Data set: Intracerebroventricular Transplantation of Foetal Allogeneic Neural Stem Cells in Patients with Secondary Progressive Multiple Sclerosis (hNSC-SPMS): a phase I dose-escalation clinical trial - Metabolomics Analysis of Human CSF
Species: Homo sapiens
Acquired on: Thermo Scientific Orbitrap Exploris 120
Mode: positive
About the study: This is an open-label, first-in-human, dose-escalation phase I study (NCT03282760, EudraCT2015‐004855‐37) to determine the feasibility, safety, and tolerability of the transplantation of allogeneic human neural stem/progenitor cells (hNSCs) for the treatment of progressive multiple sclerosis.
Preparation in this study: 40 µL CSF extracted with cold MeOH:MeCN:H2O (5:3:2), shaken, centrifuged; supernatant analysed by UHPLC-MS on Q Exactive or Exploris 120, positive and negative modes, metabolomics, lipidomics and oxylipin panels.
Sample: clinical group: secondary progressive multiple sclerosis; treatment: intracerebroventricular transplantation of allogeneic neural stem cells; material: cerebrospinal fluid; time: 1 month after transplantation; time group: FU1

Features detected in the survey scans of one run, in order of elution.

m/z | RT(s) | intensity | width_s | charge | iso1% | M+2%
477.9877 | 132 | 1.7e5 | 2 | 3 | 101 | -
539.7096 | 132 | 1.7e5 | 2 | - | - | -
621.0621 | 132 | 1.6e5 | 2 | 3 | 91 | -
583.3795 | 132 | 1.6e5 | 3 | - | - | -
547.3465 | 132 | 1.4e5 | 1 | - | - | -
567.3670 | 132 | 1.1e5 | 1 | - | - | -
619.7448 | 132 | 1.1e5 | 2 | - | - | -
443.2914 | 132 | 3.7e5 | 2 | 2 | 57 | -
606.3867 | 132 | 2.7e5 | 3 | - | - | -
559.3402 | 132 | 2.1e5 | 2 | - | - | -
781.0119 | 132 | 1.5e5 | 2 | 2 | 63 | -
534.3374 | 132 | 1.3e5 | 2 | - | - | -
116.0528 | 133 | 9.6e5 | 1 | - | - | -
185.1356 | 133 | 7.5e5 | 1 | - | - | -
167.1251 | 133 | 4.4e5 | 1 | - | - | -
683.4742 | 133 | 3.8e5 | 3 | 2 | 87 | -
440.8138 | 133 | 3.7e5 | 2 | 2 | 43 | -
544.6650 | 133 | 2.0e5 | 3 | 3 | 61 | -
626.9201 | 133 | 1.7e5 | 1 | 2 | 68 | -
558.3878 | 133 | 1.6e5 | 3 | - | - | -
666.4166 | 133 | 7.7e5 | 3 | 2 | 72 | -
529.9894 | 133 | 3.2e5 | 2 | 3 | 69 | -
535.8741 | 133 | 3.0e5 | 2 | 2 | 77 | -
604.7350 | 133 | 2.2e5 | 3 | 3 | 107 | -
466.9503 | 133 | 2.1e5 | 2 | - | - | -
503.3201 | 133 | 1.6e5 | 2 | - | - | -
498.3639 | 133 | 1.4e5 | 1 | - | - | -
629.0890 | 133 | 1.1e5 | 2 | - | - | -
630.4054 | 133 | 1.1e5 | 2 | 3 | 120 | -
574.8784 | 133 | 9.8e4 | 1 | - | - | -
661.4612 | 133 | 6.4e5 | 2 | 2 | 72 | -
526.6859 | 133 | 5.4e5 | 2 | 3 | 91 | -
528.6722 | 133 | 4.8e5 | 2 | 3 | 49 | -
413.2875 | 133 | 4.6e5 | 1 | - | - | -
418.8006 | 133 | 4.3e5 | 2 | - | - | -
591.7112 | 133 | 3.0e5 | 3 | 3 | 107 | -
758.9990 | 133 | 2.7e5 | 3 | 2 | 90 | -
590.0595 | 133 | 2.5e5 | 3 | 3 | 106 | -
756.5215 | 133 | 2.4e5 | 2 | 2 | 71 | -
926.2691 | 133 | 2.2e5 | 8 | 1 | 55 | -
606.7211 | 133 | 1.9e5 | 2 | - | - | -
510.3586 | 133 | 1.5e5 | 2 | - | - | -
880.6207 | 133 | 1.3e5 | 2 | - | - | -
639.4479 | 133 | 8.0e5 | 2 | 2 | 70 | -
512.0105 | 133 | 6.0e5 | 2 | 3 | 85 | -
836.5947 | 133 | 3.2e5 | 2 | 1 | 41 | -
578.6876 | 133 | 2.6e5 | 2 | 3 | 76 | -
395.3003 | 133 | 2.4e5 | 1 | - | - | -
633.4127 | 133 | 2.3e5 | 2 | 2 | 55 | -
573.7321 | 133 | 2.0e5 | 2 | 3 | 68 | -
593.6977 | 133 | 1.7e5 | 2 | - | - | -
604.9073 | 133 | 1.6e5 | 2 | - | - | -
630.9345 | 133 | 1.4e5 | 2 | 2 | 82 | -
420.8850 | 133 | 1.4e5 | 6 | - | - | -
761.4766 | 133 | 1.4e5 | 2 | 2 | 106 | -
352.8975 | 133 | 1.2e5 | 2 | - | - | -
552.3571 | 133 | 1.1e5 | 2 | - | - | -
218.9197 | 133 | 9.8e4 | 4 | - | - | -
513.6623 | 134 | 6.4e5 | 2 | 3 | 96 | -
188.0921 | 134 | 6.4e5 | 1 | - | - | -
421.2785 | 134 | 5.3e5 | 2 | 2 | 41 | -
575.3840 | 134 | 5.0e5 | 2 | 3 | 71 | -
114.0735 | 134 | 5.0e5 | 1 | - | - | -
515.3141 | 134 | 4.1e5 | 2 | 3 | 70 | -
538.3518 | 134 | 3.9e5 | 2 | 2 | 59 | -
841.5503 | 134 | 2.6e5 | 2 | 1 | 49 | -
459.2932 | 134 | 2.5e5 | 2 | - | - | -
615.7303 | 134 | 1.7e5 | 2 | 3 | 72 | -
537.6814 | 134 | 1.4e5 | 2 | - | - | -
512.3064 | 134 | 9.8e4 | 2 | - | - | -
498.9869 | 134 | 7.4e5 | 3 | 3 | 104 | -
497.3350 | 134 | 6.8e5 | 2 | 3 | 68 | -
500.6387 | 134 | 4.9e5 | 3 | 3 | 85 | -
929.2258 | 134 | 4.9e5 | 4 | 1 | 86 | 65
736.9861 | 134 | 4.8e5 | 2 | 2 | 90 | -
516.3386 | 134 | 4.5e5 | 2 | 2 | 54 | -
513.8612 | 134 | 4.4e5 | 3 | 2 | 52 | -
640.4092 | 134 | 1.9e5 | 2 | 3 | 99 | -
655.0848 | 134 | 1.7e5 | 2 | 3 | 92 | -
530.8519 | 134 | 1.5e5 | 1 | - | - | -
453.2747 | 134 | 1.3e5 | 3 | - | - | -
497.3012 | 134 | 1.0e5 | 2 | - | - | -
440.8694 | 134 | 9.4e4 | 4 | - | - | -
490.2930 | 134 | 9.2e4 | 2 | - | - | -
792.5686 | 134 | 7.1e5 | 2 | 1 | 44 | -
797.5240 | 134 | 6.2e5 | 2 | 1 | 41 | -
562.3603 | 134 | 5.9e5 | 2 | 3 | 79 | -
494.3257 | 134 | 5.6e5 | 2 | 2 | 64 | -
560.7086 | 134 | 5.5e5 | 2 | 3 | 86 | -
577.0358 | 134 | 5.0e5 | 2 | 3 | 77 | -
399.2652 | 134 | 4.9e5 | 2 | 2 | 43 | -
501.3643 | 134 | 4.6e5 | 2 | - | - | -
564.0122 | 134 | 3.8e5 | 2 | 3 | 100 | -
734.5084 | 134 | 3.1e5 | 2 | 2 | 80 | -
739.4638 | 134 | 2.7e5 | 3 | 2 | 83 | -
396.7875 | 134 | 2.6e5 | 2 | 2 | 52 | -
608.9215 | 134 | 2.1e5 | 2 | - | - | -
611.8990 | 134 | 1.7e5 | 4 | - | - | -
610.1844 | 134 | 1.4e5 | 3 | - | - | -
602.7068 | 134 | 1.3e5 | 2 | - | - | -
174.1277 | 134 | 1.2e5 | 13 | - | - | -
624.7512 | 134 | 1.2e5 | 2 | - | - | -
514.8641 | 134 | 1.1e5 | 2 | - | - | -
499.9901 | 134 | 1.1e5 | 1 | - | - | -
662.7768 | 134 | 8.2e4 | 2 | - | - | -
485.9632 | 134 | 6.0e5 | 2 | 3 | 67 | -
484.6458 | 134 | 5.9e5 | 2 | 3 | 67 | -
717.9524 | 134 | 4.1e5 | 3 | 2 | 45 | -
110.5219 | 134 | 3.7e5 | 4 | - | - | -
625.7338 | 134 | 2.7e5 | 2 | 3 | 100 | -
499.6558 | 134 | 2.5e5 | 3 | - | - | -
624.0823 | 134 | 2.5e5 | 2 | 3 | 84 | -
323.1465 | 134 | 1.7e5 | 1 | - | - | -
541.3948 | 134 | 1.5e5 | 2 | - | - | -
649.4146 | 134 | 1.5e5 | 2 | 3 | 89 | -
97.5145 | 134 | 1.2e5 | 12 | - | - | -
586.3798 | 134 | 1.1e5 | 2 | 3 | 118 | -
664.7640 | 134 | 1.1e5 | 1 | - | - | -
714.9730 | 135 | 8.6e5 | 2 | 2 | 78 | -
491.8480 | 135 | 5.5e5 | 2 | 2 | 50 | -
482.6596 | 135 | 4.2e5 | 2 | 3 | 85 | -
368.3007 | 135 | 3.4e5 | 1 | - | - | -
415.2667 | 135 | 3.2e5 | 1 | - | - | -
369.2611 | 135 | 2.9e5 | 1 | - | - | -
559.1316 | 135 | 2.7e5 | 3 | 1 | 55 | -
586.9083 | 135 | 2.6e5 | 2 | 2 | 79 | -
925.2713 | 135 | 2.3e5 | 4 | - | - | -
638.7577 | 135 | 1.8e5 | 3 | 3 | 112 | -
431.2617 | 135 | 1.7e5 | 4 | - | - | -
677.9542 | 135 | 1.5e5 | 2 | - | - | -
810.0329 | 135 | 1.3e5 | 3 | 2 | 101 | -
372.8818 | 135 | 1.3e5 | 4 | - | - | -
405.3009 | 135 | 1.3e5 | 2 | - | - | -
582.8763 | 135 | 1.3e5 | 2 | - | - | -
523.8443 | 135 | 1.3e5 | 1 | - | - | -
171.1492 | 135 | 1.1e5 | 6 | - | - | -
687.4555 | 135 | 1.1e5 | 5 | - | - | -
533.0096 | 135 | 8.8e5 | 1 | 3 | 66 | -
690.4821 | 135 | 8.7e5 | 2 | 2 | 75 | -
547.6851 | 135 | 8.6e5 | 2 | 3 | 63 | -
531.3577 | 135 | 7.4e5 | 1 | 3 | 69 | -
712.4953 | 135 | 6.7e5 | 2 | 2 | 62 | -
546.0332 | 135 | 6.6e5 | 2 | 3 | 91 | -
469.6359 | 135 | 6.3e5 | 1 | 3 | 67 | -
469.8348 | 135 | 5.7e5 | 2 | 2 | 62 | -
471.2878 | 135 | 4.9e5 | 2 | 3 | 85 | -
611.0585 | 135 | 4.0e5 | 2 | 3 | 62 | -
609.4073 | 135 | 3.2e5 | 2 | 3 | 91 | -
549.6713 | 135 | 3.1e5 | 2 | 3 | 65 | -
589.3861 | 135 | 3.1e5 | 2 | 2 | 74 | -
618.4379 | 135 | 3.0e5 | 2 | - | - | -
544.7159 | 135 | 2.9e5 | 1 | - | - | -
612.7107 | 135 | 2.5e5 | 1 | - | - | -
377.2522 | 135 | 2.5e5 | 2 | - | - | -
385.7655 | 135 | 2.2e5 | 1 | - | - | -
605.3884 | 135 | 1.8e5 | 2 | - | - | -
461.3212 | 135 | 1.5e5 | 1 | - | - | -
353.2298 | 135 | 1.4e5 | 3 | - | - | -
613.0445 | 135 | 1.4e5 | 2 | 3 | 85 | -
807.5559 | 135 | 1.3e5 | 1 | - | - | -
465.8024 | 135 | 1.3e5 | 1 | - | - | -
487.8155 | 135 | 1.2e5 | 2 | - | - | -
933.2231 | 135 | 1.0e5 | 4 | - | - | -
472.3124 | 135 | 7.0e5 | 1 | 2 | 52 | -
668.4688 | 135 | 6.4e5 | 1 | 2 | 77 | -
567.3733 | 135 | 4.3e5 | 1 | 2 | 55 | -
534.6615 | 135 | 4.1e5 | 1 | 3 | 59 | -
564.8952 | 135 | 3.6e5 | 1 | 2 | 61 | -
594.7314 | 135 | 2.7e5 | 1 | - | - | -
596.7178 | 135 | 2.7e5 | 1 | - | - | -
785.5420 | 135 | 1.7e5 | 1 | - | - | -
99.5124 | 135 | 1.6e5 | 8 | - | - | -
598.3700 | 135 | 1.4e5 | 3 | - | - | -
501.8312 | 135 | 1.3e5 | 1 | - | - | -
247.1665 | 135 | 1.2e5 | 9 | - | - | -
938.6629 | 136 | 1.6e5 | 2 | - | - | -
80.0369 | 136 | 9.9e4 | 1 | - | - | -
717.4506 | 136 | 5.6e5 | 3 | - | - | -
754.5010 | 136 | 5.4e5 | 2 | 1 | 34 | -
943.6184 | 136 | 4.8e5 | 1 | - | - | -
561.3623 | 136 | 2.3e5 | 2 | - | - | -
788.0200 | 136 | 2.1e5 | 3 | 2 | 108 | -
634.3709 | 136 | 1.4e5 | 2 | 2 | 116 | -
565.0870 | 136 | 1.4e5 | 1 | - | - | -
497.3687 | 136 | 1.4e5 | 1 | - | - | -
621.3823 | 136 | 1.2e5 | 2 | - | - | -
517.2974 | 136 | 1.2e5 | 1 | - | - | -
141.9586 | 136 | 1.0e6 | 2 | - | - | -
899.5921 | 136 | 8.7e5 | 1 | 1 | 53 | -
298.0820 | 136 | 8.0e5 | 1 | - | - | -
768.4847 | 136 | 7.9e5 | 1 | 2 | 73 | -
224.0632 | 136 | 7.0e5 | 1 | - | - | -
329.2299 | 136 | 6.4e5 | 1 | - | - | -
299.0793 | 136 | 6.0e5 | 1 | - | - | -
299.0618 | 136 | 5.3e5 | 1 | - | - | -
790.4978 | 136 | 5.0e5 | 1 | 2 | 71 | -
135.0030 | 136 | 2.9e5 | 2 | - | - | -
184.9855 | 136 | 2.9e5 | 2 | - | - | -
304.8943 | 136 | 2.9e5 | 5 | - | - | -
812.5106 | 136 | 2.8e5 | 1 | 2 | 77 | -
159.9692 | 136 | 2.8e5 | 2 | - | - | -
281.0510 | 136 | 2.6e5 | 1 | - | - | -
338.0739 | 136 | 2.4e5 | 1 | - | - | -
612.3576 | 136 | 2.3e5 | 1 | - | - | -
390.9942 | 136 | 1.6e5 | 1 | - | - | -
180.9898 | 136 | 1.6e5 | 2 | - | - | -
140.0683 | 136 | 1.1e5 | 5 | - | - | -
489.3037 | 136 | 9.0e4 | 1 | - | - | -
352.8975 | 136 | 8.9e4 | 3 | - | - | -
367.2455 | 136 | 6.3e5 | 3 | 1 | 20 | -
746.4718 | 136 | 4.6e5 | 3 | 2 | 96 | -
894.6366 | 136 | 3.0e5 | 2 | 1 | 51 | -
339.0719 | 136 | 1.7e5 | 2 | - | - | -
841.5306 | 136 | 1.4e5 | 2 | - | - | -
685.4046 | 136 | 1.3e5 | 2 | - | - | -
450.2994 | 137 | 6.7e5 | 1 | 2 | 50 | -
766.0067 | 137 | 3.8e5 | 2 | 2 | 73 | -
130.5334 | 137 | 2.0e5 | 6 | - | - | -
781.1891 | 137 | 1.5e5 | 4 | 1 | 64 | -
327.2531 | 137 | 1.2e5 | 3 | - | - | -
577.3562 | 137 | 1.1e5 | 3 | - | - | -
503.6589 | 137 | 9.5e5 | 2 | 3 | 70 | -
671.4485 | 137 | 9.5e5 | 3 | 2 | 45 | -
573.4086 | 137 | 9.4e5 | 1 | - | - | -
502.0070 | 137 | 9.3e5 | 1 | 3 | 52 | -
478.3481 | 137 | 8.9e5 | 1 | 2 | 49 | -
518.3340 | 137 | 8.5e5 | 1 | 3 | 96 | -
567.0324 | 137 | 7.0e5 | 3 | 3 | 83 | -
428.2862 | 137 | 6.6e5 | 2 | 2 | 42 | -
516.6824 | 137 | 6.1e5 | 1 | 3 | 79 | -
565.3806 | 137 | 6.0e5 | 2 | 3 | 79 | -
743.9939 | 137 | 6.0e5 | 2 | 2 | 90 | -
581.7077 | 137 | 5.5e5 | 1 | 3 | 89 | -
545.3597 | 137 | 4.9e5 | 2 | 2 | 66 | -
425.8085 | 137 | 4.8e5 | 2 | 2 | 43 | -
542.8820 | 137 | 4.7e5 | 1 | 2 | 55 | -
505.6451 | 137 | 4.5e5 | 1 | - | - | -
533.0095 | 137 | 4.3e5 | 1 | 3 | 89 | -
519.9860 | 137 | 4.3e5 | 1 | 3 | 98 | -
596.3827 | 137 | 4.3e5 | 1 | - | - | -
850.6102 | 137 | 4.2e5 | 2 | 1 | 55 | -
110.5219 | 137 | 4.2e5 | 4 | - | - | -
523.8482 | 137 | 4.1e5 | 2 | - | - | -
531.3579 | 137 | 4.1e5 | 1 | 3 | 102 | -
569.0184 | 137 | 4.0e5 | 3 | - | - | -
668.9708 | 137 | 4.0e5 | 2 | - | - | -
580.0559 | 137 | 3.9e5 | 1 | 3 | 87 | -
447.8216 | 137 | 3.9e5 | 1 | 2 | 56 | -
595.0660 | 137 | 3.6e5 | 3 | - | - | -
645.0814 | 137 | 3.5e5 | 1 | - | - | -
583.3598 | 137 | 2.8e5 | 2 | 3 | 97 | -
456.6124 | 137 | 2.7e5 | 1 | - | - | -
763.5295 | 137 | 2.7e5 | 1 | 2 | 79 | -
598.0351 | 137 | 2.1e5 | 2 | - | - | -
569.3531 | 137 | 2.1e5 | 2 | - | - | -
640.4210 | 137 | 2.0e5 | 2 | 2 | 66 | -
505.9794 | 137 | 2.0e5 | 2 | - | - | -
645.4168 | 137 | 1.9e5 | 3 | 3 | 63 | -
632.3920 | 137 | 1.9e5 | 3 | - | - | -
460.2825 | 137 | 1.8e5 | 2 | - | - | -
453.3423 | 137 | 1.6e5 | 1 | - | - | -
646.7327 | 137 | 1.6e5 | 2 | 3 | 114 | -
643.7644 | 137 | 1.6e5 | 2 | - | - | -
660.0914 | 137 | 1.5e5 | 3 | - | - | -
637.9420 | 137 | 1.4e5 | 2 | 2 | 94 | -
662.4341 | 137 | 1.3e5 | 2 | - | - | -
839.0544 | 137 | 1.1e5 | 1 | - | - | -
563.7284 | 137 | 1.1e5 | 1 | - | - | -
90.5070 | 137 | 8.3e4 | 2 | - | - | -
624.4426 | 137 | 9.2e5 | 3 | 2 | 75 | -
520.8690 | 137 | 4.8e5 | 2 | 2 | 51 | -
741.5160 | 137 | 3.1e5 | 2 | 2 | 77 | -
720.0049 | 137 | 2.9e5 | 3 | - | - | -
615.9292 | 137 | 2.2e5 | 2 | 2 | 62 | -
517.3358 | 137 | 1.8e5 | 2 | - | - | -
707.4564 | 137 | 1.1e5 | 2 | - | - | -
855.5656 | 137 | 7.1e5 | 3 | 1 | 47 | 12
842.0336 | 137 | 9.4e4 | 2 | - | - | -
563.0902 | 138 | 9.5e5 | 1 | 1 | 40 | -
724.4584 | 138 | 6.5e5 | 3 | 2 | 74 | -
406.2730 | 138 | 6.2e5 | 2 | 2 | 45 | -
554.0086 | 138 | 5.5e5 | 3 | - | - | -
209.1536 | 138 | 3.7e5 | 1 | - | - | -
630.7402 | 138 | 2.6e5 | 4 | 3 | 74 | -
403.7953 | 138 | 2.4e5 | 2 | 2 | 47 | -
535.8420 | 138 | 1.9e5 | 2 | - | - | -
819.5187 | 138 | 1.7e5 | 2 | 2 | 64 | -
435.7917 | 138 | 1.5e5 | 2 | - | - | -
663.3920 | 138 | 1.5e5 | 2 | - | - | -
412.3086 | 138 | 1.3e5 | 2 | - | - | -
555.3429 | 138 | 9.4e4 | 2 | - | - | -
721.9807 | 138 | 9.9e5 | 3 | 2 | 72 | -
605.9103 | 138 | 8.5e5 | 2 | - | - | -
602.9312 | 138 | 8.4e5 | 2 | 2 | 42 | -
465.1100 | 138 | 8.3e5 | 1 | 1 | 35 | 19
552.3569 | 138 | 8.1e5 | 2 | 3 | 85 | -
501.3336 | 138 | 7.8e5 | 2 | 2 | 49 | -
806.5842 | 138 | 7.4e5 | 2 | 1 | 45 | -
429.0888 | 138 | 7.3e5 | 1 | 1 | 32 | -
488.9833 | 138 | 7.1e5 | 4 | 3 | 82 | -
490.6350 | 138 | 6.9e5 | 3 | 3 | 88 | -
498.8558 | 138 | 5.4e5 | 2 | 2 | 58 | -
719.5031 | 138 | 4.4e5 | 3 | 1 | 35 | -
568.6841 | 138 | 3.9e5 | 3 | - | - | -
618.4072 | 138 | 2.7e5 | 3 | 2 | 60 | -
614.4132 | 138 | 2.6e5 | 2 | 3 | 88 | -
473.3089 | 138 | 2.1e5 | 1 | - | - | -
438.2693 | 138 | 1.9e5 | 2 | - | - | -
593.9161 | 138 | 1.8e5 | 3 | 2 | 91 | -
817.0411 | 138 | 1.7e5 | 3 | 2 | 93 | -
629.0888 | 138 | 1.7e5 | 3 | - | - | -
641.3783 | 138 | 1.5e5 | 2 | - | - | -
568.3311 | 138 | 1.5e5 | 2 | - | - | -
632.7265 | 138 | 1.4e5 | 1 | - | - | -
663.4305 | 138 | 1.1e5 | 3 | - | - | -
692.4617 | 138 | 8.4e4 | 1 | - | - | -
482.1366 | 138 | 1.0e6 | 1 | 1 | 35 | 24
154.9902 | 138 | 7.9e5 | 7 | - | - | -
550.7052 | 138 | 4.7e5 | 3 | 3 | 104 | -
509.0740 | 138 | 2.9e5 | 1 | - | - | -
355.0699 | 138 | 1.8e5 | 2 | - | - | -
99.0139 | 138 | 1.3e5 | 5 | - | - | -
549.0534 | 138 | 1.2e5 | 3 | 3 | 110 | -
479.3203 | 139 | 7.3e5 | 2 | 2 | 51 | -
426.3427 | 139 | 7.3e5 | 1 | 1 | 25 | -
554.3433 | 139 | 5.4e5 | 2 | 3 | 50 | -
615.7304 | 139 | 4.5e5 | 3 | 3 | 69 | -
113.9638 | 139 | 3.8e5 | 6 | - | - | -
617.3820 | 139 | 3.7e5 | 3 | - | - | -
596.3946 | 139 | 3.4e5 | 3 | 2 | 62 | -
476.6286 | 139 | 2.9e5 | 3 | - | - | -
606.4117 | 139 | 2.3e5 | 2 | - | - | -
473.0399 | 139 | 2.3e5 | 2 | - | - | -
546.3185 | 139 | 1.4e5 | 2 | - | - | -
618.0513 | 139 | 1.4e5 | 3 | - | - | -
475.2880 | 139 | 1.4e5 | 4 | - | - | -
681.0905 | 139 | 1.3e5 | 2 | - | - | -
519.3144 | 139 | 1.0e5 | 3 | - | - | -
536.0297 | 139 | 7.3e5 | 3 | 3 | 80 | -
697.4898 | 139 | 7.0e5 | 3 | 2 | 70 | -
675.9783 | 139 | 6.4e5 | 3 | 2 | 43 | -
474.3078 | 139 | 6.4e5 | 2 | 3 | 75 | -
599.4032 | 139 | 4.1e5 | 2 | 3 | 124 | -
476.8426 | 139 | 4.1e5 | 2 | 2 | 58 | -
392.7733 | 139 | 3.1e5 | 2 | - | - | -
487.3314 | 139 | 3.0e5 | 4 | - | - | -
511.3514 | 139 | 2.3e5 | 2 | - | - | -
664.7631 | 139 | 2.2e5 | 3 | - | - | -
534.7124 | 139 | 1.9e5 | 2 | - | - | -
608.8899 | 139 | 1.6e5 | 3 | - | - | -
662.7767 | 139 | 1.5e5 | 2 | - | - | -
619.4045 | 139 | 1.5e5 | 3 | - | - | -
679.4390 | 139 | 1.3e5 | 4 | - | - | -
792.5497 | 139 | 1.1e5 | 2 | - | - | -
568.3735 | 139 | 1.0e5 | 2 | - | - | -
90.0085 | 139 | 1.0e5 | 4 | - | - | -
472.6561 | 139 | 9.9e4 | 2 | - | - | -
537.6815 | 139 | 1.0e6 | 3 | 3 | 78 | -
574.3807 | 139 | 4.4e5 | 2 | 2 | 59 | -
795.0277 | 139 | 2.4e5 | 2 | 2 | 98 | -
524.3051 | 139 | 2.0e5 | 2 | - | - | -
614.0786 | 139 | 1.9e5 | 4 | - | - | -
619.3656 | 139 | 1.8e5 | 2 | - | - | -
511.3171 | 139 | 1.6e5 | 4 | - | - | -
957.6343 | 139 | 1.6e5 | 2 | - | - | -
416.2562 | 139 | 1.6e5 | 2 | - | - | -
372.8817 | 139 | 1.2e5 | 3 | - | - | -
581.9207 | 139 | 1.1e5 | 1 | - | - | -
453.2748 | 139 | 1.0e5 | 2 | - | - | -
218.9197 | 139 | 8.1e4 | 3 | - | - | -
539.3333 | 140 | 9.7e5 | 2 | 3 | 61 | -
475.9597 | 140 | 7.1e5 | 3 | 3 | 99 | -
461.2837 | 140 | 5.4e5 | 3 | 3 | 87 | -
773.0149 | 140 | 4.7e5 | 3 | 2 | 70 | -
775.4924 | 140 | 3.6e5 | 3 | 2 | 87 | -
485.1127 | 140 | 3.4e5 | 1 | - | - | -
489.3037 | 140 | 3.0e5 | 3 | - | - | -
384.2600 | 140 | 2.8e5 | 2 | 2 | 39 | -
617.7168 | 140 | 2.7e5 | 2 | - | - | -
797.5052 | 140 | 2.4e5 | 3 | 2 | 77 | -
669.4387 | 140 | 1.7e5 | 5 | 2 | 75 | -
515.6784 | 140 | 1.3e5 | 2 | - | - | -
601.0551 | 140 | 4.8e5 | 3 | 3 | 102 | -
584.7279 | 140 | 4.1e5 | 3 | 3 | 111 | -
602.7069 | 140 | 3.5e5 | 3 | 3 | 91 | -
357.0492 | 140 | 2.8e5 | 1 | - | - | -
571.9032 | 140 | 2.6e5 | 2 | 2 | 71 | -
648.1016 | 140 | 1.9e5 | 3 | 3 | 114 | -
663.1113 | 140 | 1.6e5 | 3 | - | - | -
420.8851 | 140 | 1.2e5 | 6 | - | - | -
524.6578 | 140 | 9.6e5 | 3 | 3 | 86 | -
521.3543 | 140 | 9.2e5 | 2 | 3 | 73 | -
675.4766 | 140 | 8.4e5 | 3 | - | - | -
653.9654 | 140 | 7.0e5 | 2 | 2 | 39 | -
457.3072 | 140 | 7.0e5 | 2 | 2 | 52 | -
586.7142 | 140 | 6.3e5 | 3 | - | - | -
507.0133 | 140 | 6.0e5 | 2 | - | - | -
552.3679 | 140 | 4.9e5 | 2 | 2 | 60 | -
588.0315 | 140 | 4.7e5 | 2 | 3 | 108 | -
913.6078 | 140 | 3.9e5 | 2 | 1 | 43 | -
